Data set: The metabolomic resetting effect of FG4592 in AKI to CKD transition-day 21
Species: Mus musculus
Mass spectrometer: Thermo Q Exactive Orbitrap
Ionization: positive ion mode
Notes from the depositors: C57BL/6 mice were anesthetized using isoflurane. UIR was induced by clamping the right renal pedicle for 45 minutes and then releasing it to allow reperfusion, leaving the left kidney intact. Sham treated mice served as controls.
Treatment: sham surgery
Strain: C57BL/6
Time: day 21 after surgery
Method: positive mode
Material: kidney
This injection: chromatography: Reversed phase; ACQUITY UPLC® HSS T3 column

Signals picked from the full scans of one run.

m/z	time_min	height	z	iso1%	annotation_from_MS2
406.4	12.37	1.9e7	1	20
384.3	12.37	6.1e6	1	24
149.0	12.42	1.7e7	1	1
473.3	12.42	1.2e7	1	16
467.3	12.42	1.0e7	-	-	C30H43O4+
111.0	12.42	6.5e6	1	3
288.3	12.44	1.5e8	1	18
472.3	12.44	1.7e7	-	-
83.1	12.44	1.3e7	-	-
843.4	12.44	1.0e7	1	45
295.2	12.44	7.3e6	1	19	C18H31O3+
288.3	12.47	9.5e7	1	28
485.3	12.47	4.2e7	-	-	C30H45O5+
697.3	12.47	3.0e7	1	39
244.3	12.47	1.9e7	-	-
468.3	12.47	9.6e6	-	-
763.4	12.47	8.3e6	-	-
807.4	12.47	7.8e6	1	41
617.4	12.47	5.5e6	1	38
244.3	12.54	5.5e7	1	16
290.3	12.54	8.4e6	-	-
331.2	12.54	8.2e6	1	20
100.1	12.56	3.5e7	-	-
163.1	12.56	1.3e7	-	-	C11H15O+
681.3	12.59	4.6e7	1	41
827.4	12.59	2.9e7	1	47
83.1	12.59	1.5e7	1	7
424.3	12.59	1.3e7	1	14
442.3	12.59	6.4e6	1	16
471.3	12.59	5.8e6	1	14
288.3	12.62	5.4e8	1	18
747.4	12.62	2.2e7	1	45
279.2	12.62	2.0e7	-	-
149.0	12.62	1.9e7	-	-
601.4	12.62	1.4e7	1	43
452.3	12.62	1.0e7	-	-
228.2	12.64	3.3e7	1	14	C13H26NO2+
384.3	12.66	7.9e6	-	-	C25H38NO2+
245.3	12.66	7.5e6	-	-
304.3	12.69	1.9e7	1	17
296.3	12.71	1.8e7	1	5
149.0	12.71	1.6e7	1	3
316.3	12.71	8.1e6	1	9
268.3	12.74	8.4e6	-	-	C17H34NO+
298.3	12.74	8.0e6	-	-
100.1	12.76	3.6e7	1	5
83.1	12.76	1.7e7	-	-
496.3	12.76	1.7e7	-	-	LPC 16:0, C24H50NO7P [M+H]+
665.3	12.76	1.6e7	1	42
453.3	12.76	1.5e7	1	32	C30H45O3+
811.4	12.76	1.4e7	1	47
299.2	12.76	1.2e7	1	23
731.4	12.76	1.0e7	1	43
297.2	12.76	1.0e7	1	13
127.1	12.76	7.9e6	1	7
317.2	12.76	7.1e6	1	23
435.3	12.76	6.9e6	1	37
109.1	12.76	6.3e6	-	-
100.1	12.79	3.1e7	1	6
279.2	12.79	1.8e7	1	18
287.3	12.79	1.3e7	-	-
269.3	12.79	5.7e6	-	-
496.3	12.81	9.1e7	1	21	LPC 16:0, C24H50NO7P [M+H]+
286.3	12.81	3.2e7	-	-
310.3	12.84	1.6e7	-	-
496.3	12.86	1.3e8	1	27	LPC 16:0, C24H50NO7P [M+H]+
149.0	12.86	1.6e7	-	-
292.3	12.86	8.2e6	1	21	C19H34NO+
518.3	12.86	5.6e6	-	-	LPC 16:0, C24H50NO7P [M+Na]+
469.3	12.86	5.5e6	1	32
351.2	12.89	2.0e7	1	16
158.2	12.89	1.2e7	-	-
522.4	12.89	5.8e6	-	-	LPC 18:1, C26H52NO7P [M+H]+
496.3	12.91	1.1e8	1	31
303.3	12.91	2.7e7	1	10
316.3	12.94	3.7e7	-	-	C19H42NO2+
347.3	12.94	1.6e7	1	11
500.4	12.94	9.6e6	-	-
316.3	12.96	5.3e7	1	35	C19H42NO2+
390.4	12.96	1.3e7	1	21
83.1	12.99	1.7e7	1	10
272.3	12.99	5.5e6	-	-	C17H38NO+
316.3	13.01	9.6e7	1	14
100.1	13.01	3.0e7	-	-
316.3	13.04	6.7e7	1	19
300.3	13.04	1.2e7	1	20
279.2	13.06	1.8e7	-	-
111.0	13.06	1.4e7	1	1
110.0	13.06	9.9e6	-	-
100.1	13.09	3.2e7	-	-
272.3	13.13	2.9e7	1	18
149.0	13.13	1.4e7	-	-
331.2	13.13	7.6e6	1	16
353.2	13.13	6.4e6	1	19	C18H34NaO5+
111.0	13.18	1.5e7	-	-
318.3	13.18	5.5e6	-	-
100.1	13.21	2.9e7	-	-
360.3	13.21	6.9e6	1	24
112.0	13.21	6.0e6	-	-
362.3	13.23	8.2e6	1	11
314.3	13.29	1.2e7	1	19	C19H40NO2+
100.1	13.34	3.0e7	-	-
131.5	13.34	7.1e6	-	-
338.3	13.36	1.8e7	1	22
149.0	13.36	1.5e7	-	-	C8H5O3+
140.0	13.36	5.7e6	-	-
330.3	13.39	1.9e7	-	-	C20H44NO2+
111.0	13.39	1.6e7	-	-
100.1	13.42	3.0e7	-	-
282.3	13.42	2.2e7	1	20
331.3	13.42	1.5e7	1	10
375.4	13.44	8.7e6	-	-
418.4	13.44	7.4e6	1	28
330.3	13.46	2.8e7	-	-	C20H44NO2+
83.1	13.46	1.6e7	-	-
398.2	13.46	1.1e7	1	22
376.3	13.46	9.8e6	-	-
393.3	13.46	7.2e6	-	-
421.3	13.46	7.1e6	-	-
522.4	13.49	2.4e7	1	29	LPC 18:1, C26H52NO7P [M+H]+
282.3	13.51	7.9e7	-	-
255.6	13.51	7.4e6	-	-
580.4	13.51	5.4e6	1	31
282.3	13.54	1.1e8	1	27
313.3	13.54	3.2e7	1	22
356.4	13.54	2.7e7	1	23	C22H46NO2+
469.3	13.54	2.1e7	-	-	C30H45O4+
400.4	13.54	1.1e7	1	27
415.2	13.54	6.4e6	-	-
416.2	13.56	1.7e7	1	16
432.2	13.56	1.7e7	1	26
461.3	13.56	9.0e6	-	-
601.4	13.56	8.6e6	1	36
437.2	13.56	8.3e6	1	31
282.3	13.59	2.0e8	1	15
524.4	13.59	4.1e7	1	29
331.3	13.59	2.9e7	1	22
681.3	13.59	2.8e7	1	40
451.3	13.59	1.9e7	1	33	C30H43O3+
83.1	13.59	1.7e7	-	-
470.3	13.59	1.6e7	1	17
747.4	13.59	1.2e7	1	46
827.4	13.59	1.2e7	1	47
791.4	13.59	6.6e6	1	52
282.3	13.61	1.9e8	-	-
111.0	13.61	6.7e6	1	3
542.3	13.61	5.6e6	1	32
100.1	13.69	2.6e7	1	6
482.3	13.71	9.4e6	1	27
270.3	13.71	7.8e6	1	19	C18H40N+
758.6	13.74	1.9e7	-	-	PC 34:2, C42H80NO8P [M+H]+
100.1	13.79	2.5e7	-	-
111.0	13.82	1.3e7	-	-
131.5	13.82	5.8e6	-	-
402.4	13.86	1.5e7	1	25
358.4	13.86	1.5e7	1	23	C22H48NO2+
441.4	13.86	1.4e7	1	14
415.2	13.86	7.3e6	1	26
665.3	13.89	1.1e7	1	2
453.3	13.89	7.8e6	1	36	C30H45O3+
100.1	13.92	2.7e7	-	-
526.3	13.92	2.3e7	1	30
83.1	13.92	1.5e7	1	9
118.1	13.92	7.4e6	1	5
502.3	13.94	1.1e7	1	2
195.1	13.94	7.6e6	-	-
174.1	13.97	3.4e7	1	13
758.6	13.97	3.3e7	1	45	PC 34:2, C42H80NO8P [M+H]+
282.3	13.97	2.2e7	-	-
503.3	13.97	1.0e7	1	16
